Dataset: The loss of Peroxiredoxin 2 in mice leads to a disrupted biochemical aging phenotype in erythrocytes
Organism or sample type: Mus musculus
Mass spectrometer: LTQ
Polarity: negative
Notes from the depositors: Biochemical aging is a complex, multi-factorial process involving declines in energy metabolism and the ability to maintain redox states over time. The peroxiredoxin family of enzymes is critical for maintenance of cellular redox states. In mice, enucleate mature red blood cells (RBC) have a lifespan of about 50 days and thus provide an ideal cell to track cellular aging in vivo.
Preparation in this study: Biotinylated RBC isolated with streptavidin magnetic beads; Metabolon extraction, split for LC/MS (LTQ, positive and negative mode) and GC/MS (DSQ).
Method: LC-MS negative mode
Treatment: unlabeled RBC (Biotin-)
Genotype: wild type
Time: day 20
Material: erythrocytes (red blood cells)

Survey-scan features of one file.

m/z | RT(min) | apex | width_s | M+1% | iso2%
331.3 | 5.53 | 2.7e5 | 2 | 28 | -
246.2 | 5.53 | 3.6e4 | 2 | 24 | -
359.2 | 5.53 | 3.0e4 | 2 | - | -
760.6 | 5.53 | 2.8e4 | 13 | - | -
299.4 | 5.54 | 2.0e4 | 4 | - | -
302.5 | 5.55 | 4.9e5 | 1 | 21 | 2
808.3 | 5.55 | 1.3e5 | 8 | 39 | -
301.5 | 5.55 | 1.1e5 | 2 | - | -
300.6 | 5.55 | 2.2e4 | 2 | - | -
252.5 | 5.55 | 1.7e4 | 13 | - | -
649.7 | 5.55 | 1.7e4 | 5 | - | -
634.9 | 5.55 | 1.5e4 | 3 | - | -
248.3 | 5.56 | 2.6e5 | 2 | 21 | -
759.6 | 5.56 | 3.4e4 | 12 | - | -
559.5 | 5.56 | 2.4e4 | 12 | - | -
372.5 | 5.56 | 2.0e4 | 6 | - | -
397.1 | 5.56 | 1.4e4 | 2 | - | -
445.4 | 5.57 | 1.3e5 | 15 | 35 | 17
307.3 | 5.57 | 7.0e4 | 2 | 27 | -
795.2 | 5.57 | 1.6e4 | 6 | - | -
205.2 | 5.57 | 6.0e5 | 2 | 15 | 2
834.3 | 5.57 | 6.0e4 | 4 | - | -
524.4 | 5.57 | 4.7e4 | 4 | 39 | -
339.3 | 5.57 | 4.0e4 | 2 | 24 | -
404.4 | 5.57 | 2.6e4 | 15 | - | -
666.6 | 5.57 | 1.5e4 | 5 | 51 | -
855.4 | 5.57 | 1.4e4 | 3 | - | -
761.7 | 5.57 | 1.4e4 | 12 | - | -
648.6 | 5.58 | 3.3e4 | 7 | - | -
620.6 | 5.58 | 2.3e4 | 9 | - | -
345.3 | 5.58 | 2.3e5 | 16 | 28 | -
500.3 | 5.58 | 1.2e5 | 2 | 33 | 11
314.5 | 5.58 | 2.7e4 | 2 | - | -
406.5 | 5.58 | 2.3e4 | 13 | 44 | -
295.4 | 5.58 | 1.6e4 | 4 | - | -
518.5 | 5.58 | 1.5e4 | 13 | - | -
833.7 | 5.59 | 7.1e4 | 14 | - | -
403.4 | 5.60 | 8.0e4 | 16 | - | -
794.2 | 5.60 | 3.3e4 | 15 | - | -
820.1 | 5.60 | 3.1e4 | 6 | 47 | 16
151.2 | 5.60 | 1.6e4 | 19 | - | -
357.3 | 5.60 | 1.4e4 | 3 | - | -
855.9 | 5.60 | 2.4e4 | 4 | - | -
311.3 | 5.60 | 1.8e4 | 6 | - | -
650.6 | 5.61 | 2.1e4 | 7 | - | -
792.5 | 5.61 | 1.5e4 | 2 | - | -
333.5 | 5.62 | 4.6e4 | 7 | - | -
416.4 | 5.62 | 4.3e4 | 3 | - | -
848.4 | 5.62 | 2.2e4 | 2 | - | -
113.1 | 5.62 | 2.2e4 | 76 | - | -
182.1 | 5.62 | 1.8e4 | 3 | - | -
323.0 | 5.62 | 1.7e4 | 2 | - | -
878.5 | 5.62 | 1.6e4 | 3 | - | -
443.0 | 5.62 | 1.4e4 | 4 | - | -
318.6 | 5.63 | 2.8e7 | 2 | 20 | 2
637.5 | 5.63 | 6.4e6 | 2 | 29 | 6
636.5 | 5.63 | 3.4e6 | 2 | - | -
635.6 | 5.63 | 7.8e5 | 2 | - | -
364.2 | 5.63 | 3.3e5 | 2 | 28 | 9
660.2 | 5.63 | 5.0e4 | 2 | 18 | -
532.3 | 5.63 | 4.3e4 | 1 | 32 | 25
415.3 | 5.63 | 2.5e4 | 3 | - | -
574.4 | 5.63 | 2.3e4 | 2 | - | -
373.5 | 5.63 | 1.9e4 | 4 | - | -
531.1 | 5.63 | 1.7e4 | 3 | - | -
805.7 | 5.63 | 1.7e4 | 3 | - | -
573.7 | 5.63 | 1.5e4 | 4 | - | -
660.8 | 5.63 | 1.5e4 | 4 | - | -
174.0 | 5.63 | 1.4e4 | 2 | - | -
317.8 | 5.63 | 8.6e6 | 2 | - | -
316.7 | 5.63 | 9.9e5 | 2 | - | -
634.6 | 5.63 | 2.7e5 | 2 | - | -
363.4 | 5.63 | 1.5e5 | 2 | - | -
379.1 | 5.63 | 1.0e5 | 2 | 34 | -
500.3 | 5.63 | 9.3e4 | 1 | - | -
806.4 | 5.63 | 8.2e4 | 2 | 57 | -
633.6 | 5.63 | 5.5e4 | 3 | - | -
378.1 | 5.63 | 4.7e4 | 2 | - | -
338.1 | 5.63 | 3.9e4 | 3 | - | -
362.3 | 5.63 | 3.8e4 | 1 | - | -
401.2 | 5.63 | 3.0e4 | 2 | - | -
764.5 | 5.63 | 2.5e4 | 2 | 57 | -
482.3 | 5.63 | 2.0e4 | 4 | - | -
885.5 | 5.63 | 1.8e4 | 3 | - | -
722.5 | 5.63 | 1.5e4 | 6 | - | -
531.7 | 5.63 | 1.5e4 | 4 | - | -
106.3 | 5.64 | 8.2e4 | 5 | - | -
402.4 | 5.64 | 3.4e4 | 2 | - | -
417.5 | 5.64 | 3.1e4 | 2 | 37 | -
883.6 | 5.64 | 2.3e4 | 5 | 55 | -
219.3 | 5.64 | 1.9e4 | 3 | - | -
910.8 | 5.64 | 1.7e4 | 3 | - | -
664.3 | 5.64 | 3.8e4 | 3 | - | -
875.6 | 5.64 | 3.2e4 | 40 | - | -
842.3 | 5.64 | 2.5e4 | 4 | - | -
795.3 | 5.64 | 1.5e4 | 7 | - | -
131.1 | 5.64 | 1.4e4 | 3 | - | -
602.3 | 5.65 | 1.9e5 | 2 | 38 | -
407.4 | 5.65 | 2.2e4 | 4 | - | -
663.7 | 5.65 | 1.9e4 | 2 | - | -
